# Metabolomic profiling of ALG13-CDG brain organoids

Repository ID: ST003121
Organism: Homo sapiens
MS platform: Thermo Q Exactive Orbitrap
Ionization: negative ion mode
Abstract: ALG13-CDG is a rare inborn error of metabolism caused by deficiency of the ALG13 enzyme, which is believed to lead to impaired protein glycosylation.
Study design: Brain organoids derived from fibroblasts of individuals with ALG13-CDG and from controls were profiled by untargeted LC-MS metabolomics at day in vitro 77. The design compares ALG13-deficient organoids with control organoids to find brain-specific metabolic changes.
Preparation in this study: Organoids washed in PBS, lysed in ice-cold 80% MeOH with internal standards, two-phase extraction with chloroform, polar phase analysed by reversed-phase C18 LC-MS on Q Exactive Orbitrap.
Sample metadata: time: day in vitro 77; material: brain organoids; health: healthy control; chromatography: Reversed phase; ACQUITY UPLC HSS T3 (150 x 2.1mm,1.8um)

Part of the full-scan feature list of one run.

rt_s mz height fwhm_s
92 276.063 3.4e6 4
92 270.119 1.9e6 3
92 460.167 1.9e6 3
92 295.119 1.5e6 3
92 466.124 1.2e6 3
92 375.153 1.0e6 5
92 306.086 9.3e5 3
92 355.135 6.7e5 4
92 79.957 5.6e5 5
92 95.014 5.3e5 5
92 300.129 1.4e7 3
92 89.024 1.2e7 5
92 113.024 8.8e6 5
92 161.046 7.7e6 4
92 290.091 5.7e6 3
92 101.024 5.2e6 5
92 143.035 4.7e6 3
92 215.033 4.1e6 5
92 305.158 2.8e6 3
92 71.014 2.8e6 5
92 186.100 1.9e6 5
92 286.102 1.8e6 5
92 149.046 1.6e6 4
92 95.952 1.0e6 5
92 246.121 1.0e6 5
92 85.030 8.8e5 6
92 256.104 6.7e5 6
92 467.107 6.3e5 3
92 114.934 6.1e5 17
92 249.052 6.0e5 3
92 99.009 5.7e5 155
92 358.134 5.1e5 3
93 116.929 1.2e7 16
93 359.118 7.5e6 3
93 225.061 2.7e6 4
93 241.093 1.7e6 3
93 131.035 1.7e6 5
93 87.009 1.2e6 6
93 277.032 9.8e5 3
93 282.119 7.5e5 3
